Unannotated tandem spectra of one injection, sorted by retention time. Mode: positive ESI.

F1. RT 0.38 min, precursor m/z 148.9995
**25-100%** 88.9757
**0-25%** 88.9976 93.0321 105.0244 107.9603 121.0203

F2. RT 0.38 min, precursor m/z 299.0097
**25-100%** 135.0032 299.0092
**0-25%** 104.9915 130.9368 180.9751 217.0075 217.0809 217.1037

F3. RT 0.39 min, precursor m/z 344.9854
**25-100%** 262.9825 344.9858
**0-25%** 104.9928 180.9793

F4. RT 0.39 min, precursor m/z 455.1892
**25-100%** 455.1904
**0-25%** 88.9800 186.9964 252.9859 269.0003 291.0188 351.0052 373.0151 394.9272 395.0152

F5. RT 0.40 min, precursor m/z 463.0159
**25-100%** 135.0027 299.0108
**0-25%** 104.9889 220.9175 260.9070 269.0272 320.9312 402.9418 402.9715

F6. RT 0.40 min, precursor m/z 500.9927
**25-100%** 104.9949 186.9975 254.9893 268.9966 418.9876 433.0115 500.9892
**0-25%** 172.9843 336.9890 440.9723

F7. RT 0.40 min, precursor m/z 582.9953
**25-100%** 186.9942 254.9836 268.9987 418.9868 433.0025 500.9852 501.0095 522.9420 582.9968
**0-25%** 351.0018

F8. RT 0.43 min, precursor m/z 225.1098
**25-100%** 225.1130
**0-25%** 73.0675 104.9506 104.9940 105.0728 164.9300 164.9587 165.0054 197.1018 208.1660

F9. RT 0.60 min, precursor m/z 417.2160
**25-100%** 119.0872 120.0912 417.2171
**0-25%** 88.1123 91.0599 121.0901 256.9630

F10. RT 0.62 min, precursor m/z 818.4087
**25-100%** 387.1813 415.2125 432.2379 818.4071
**0-25%** 119.0862 281.1365 404.2082

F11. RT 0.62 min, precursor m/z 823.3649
**25-100%** 409.1618 437.1937 823.3613

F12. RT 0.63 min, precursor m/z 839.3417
**25-100%** 453.1675
**0-25%** 425.1341

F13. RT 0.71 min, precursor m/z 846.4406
**25-100%** 415.2101 432.2399 846.4415
**0-25%** 119.0849 281.1380

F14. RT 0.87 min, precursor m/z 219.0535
**25-100%** 98.9759 159.0333
**0-25%** 54.9885 158.9979

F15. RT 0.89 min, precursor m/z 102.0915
**25-100%** 60.0479 102.0930
**0-25%** 58.0676 60.0844 74.0986

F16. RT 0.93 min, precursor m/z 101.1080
**25-100%** 59.0635 101.1094
**0-25%** 55.0573 56.0633 84.0889

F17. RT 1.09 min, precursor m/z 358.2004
**25-100%** 341.0948
**0-25%** 215.0305 247.0532 256.9629 313.1440 358.2010

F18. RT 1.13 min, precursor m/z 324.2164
**25-100%** 149.0223 279.1593 324.2192
**0-25%** 57.0711 181.0665 201.0448 205.0855 263.9873 279.0979 307.2477

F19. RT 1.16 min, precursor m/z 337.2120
**25-100%** 59.0639 216.9528 337.2137
**0-25%** 186.9478 201.0447 216.8547 256.9643 276.9524 278.9207 279.1000

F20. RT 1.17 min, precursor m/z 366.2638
**25-100%** 88.1135 366.2655
**0-25%** 88.0780 279.0960

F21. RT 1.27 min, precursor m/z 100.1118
**25-100%** 55.0573 83.0879 100.1148
**0-25%** 58.0707

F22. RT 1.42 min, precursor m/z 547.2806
**25-100%** 547.2773
**0-25%** 59.0625 91.0585 133.0912 425.1604 530.3721

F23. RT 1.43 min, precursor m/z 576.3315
**25-100%** 88.1134 576.3270
**0-25%** 283.1786 462.9789 479.4000 496.4194 516.2291

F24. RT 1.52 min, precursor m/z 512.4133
**25-100%** 327.2017 512.4151
**0-25%** 89.0604 133.0856 177.1122 221.1371 239.1455 283.1706 327.2920 495.3948

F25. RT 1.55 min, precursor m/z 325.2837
**25-100%** 208.1692 325.2845
**0-25%** 88.1151 180.1738 226.1827 238.1579 264.9944 280.0970 283.1873 308.2637

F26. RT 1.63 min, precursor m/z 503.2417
**25-100%** 105.0721 119.0850 249.1133 320.8727 338.9636 420.9747
**0-25%** 119.0489 293.1045 398.9926 406.3621

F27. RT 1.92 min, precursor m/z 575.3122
**25-100%** 575.3171
**0-25%** 59.0627 59.0721 59.0850 517.3682

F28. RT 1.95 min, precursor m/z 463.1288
**25-100%** 207.0322 223.0622 281.0486 297.0854 355.0695 371.0987 463.1266
**0-25%** 267.0019 341.0176 446.1252

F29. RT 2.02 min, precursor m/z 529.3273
**25-100%** 529.3300
**0-25%** 104.1104 162.9431 184.0759 327.2881 433.2158 445.2054 489.2345 492.3535 499.7943

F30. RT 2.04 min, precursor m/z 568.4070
**25-100%** 510.3568
**0-25%** 184.0734 492.3458 568.4098

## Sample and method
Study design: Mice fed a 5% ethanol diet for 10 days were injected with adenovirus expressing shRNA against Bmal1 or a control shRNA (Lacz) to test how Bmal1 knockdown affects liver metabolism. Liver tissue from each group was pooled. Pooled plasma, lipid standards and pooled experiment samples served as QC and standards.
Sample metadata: method: positive mode; material: lipid standards; run type: standard
Project: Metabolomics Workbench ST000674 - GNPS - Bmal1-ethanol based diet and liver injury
